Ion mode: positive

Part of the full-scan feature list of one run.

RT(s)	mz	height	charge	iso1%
437	548.291	5.1e3	-	-
437	341.307	4.9e3	-	-
437	243.210	4.3e3	-	-
437	445.332	3.4e3	-	-
437	197.172	1.9e4	-	-
437	142.978	8.9e3	-	-
437	385.168	5.2e3	1	24
437	333.150	3.6e3	-	-
437	384.306	3.2e3	-	-
438	229.142	6.3e3	-	-
438	751.412	1.0e4	-	-
438	150.102	3.0e3	-	-
439	340.394	8.1e3	-	-
439	515.356	3.0e3	-	-
439	514.324	5.1e3	-	-
439	538.343	3.9e3	-	-
439	245.227	1.5e4	1	18
440	439.234	1.8e4	1	25
440	355.284	1.5e4	1	31
440	319.192	6.2e3	-	-
440	423.261	3.9e3	-	-
440	383.202	3.9e3	-	-
440	456.224	3.7e3	-	-
440	374.259	3.3e3	-	-
440	145.954	3.1e3	-	-
441	143.959	7.2e3	-	-
441	577.519	4.1e3	-	-
441	445.339	3.3e3	-	-
441	407.274	3.3e3	-	-
441	709.490	4.3e3	-	-
441	186.981	3.6e3	-	-
441	111.091	3.3e3	-	-
442	428.334	6.3e3	-	-
442	437.193	4.6e3	-	-
442	218.151	3.1e3	-	-
442	326.305	6.4e3	1	19
442	605.549	8.0e3	-	-
442	311.255	4.0e3	-	-
442	284.910	3.3e3	-	-
443	362.240	4.1e3	-	-
443	752.531	3.9e3	-	-
443	472.359	5.5e3	1	34
443	337.103	4.3e3	1	24
443	184.985	8.6e3	-	-
443	478.329	4.5e3	-	-
443	166.102	4.0e3	-	-
443	201.975	3.2e3	-	-
443	424.781	3.1e3	-	-
444	229.139	6.1e3	-	-
444	109.075	3.2e3	-	-
444	217.104	8.0e3	-	-
444	515.357	3.5e3	-	-
444	751.392	1.5e4	1	41
444	261.130	6.1e3	-	-
445	514.330	5.6e3	-	-
446	308.189	3.7e3	-	-
446	515.351	3.5e3	-	-
446	460.268	3.2e3	-	-
447	785.585	3.8e3	-	-
447	247.167	3.8e3	-	-
447	351.218	1.8e4	1	30
447	293.224	8.7e3	1	26
447	435.181	8.1e3	1	25
447	605.552	7.9e3	1	45
447	389.173	3.6e3	-	-
447	218.148	3.1e3	-	-
447	115.054	3.1e3	-	-
448	788.617	1.0e4	-	-
448	383.167	7.3e3	1	28
448	383.277	4.5e3	-	-
448	768.572	4.2e3	-	-
448	453.159	4.0e3	1	28
448	717.409	3.4e3	1	51
448	128.062	3.4e3	-	-
448	518.356	3.3e3	-	-
448	766.569	3.2e3	-	-
448	280.098	4.1e3	-	-
448	480.347	3.9e3	-	-
449	305.247	1.5e4	-	-
449	480.342	4.2e3	-	-
449	400.305	3.8e3	-	-
449	142.984	5.1e3	-	-
449	713.440	3.0e3	-	-
450	234.040	8.0e3	-	-
450	679.418	6.0e3	1	43
450	229.142	6.0e3	-	-
450	428.336	6.3e3	-	-
450	472.365	5.4e3	1	36
450	560.411	3.2e3	-	-
450	332.333	1.7e4	-	-
450	256.263	1.2e4	-	-
450	241.883	8.1e3	-	-
450	280.095	7.6e3	-	-
450	310.309	5.9e3	-	-
450	77.038	4.6e3	-	-
451	149.082	5.7e3	-	-
451	359.241	4.1e3	-	-
451	478.326	3.5e3	-	-
451	309.239	4.5e3	-	-
451	471.332	4.1e3	-	-
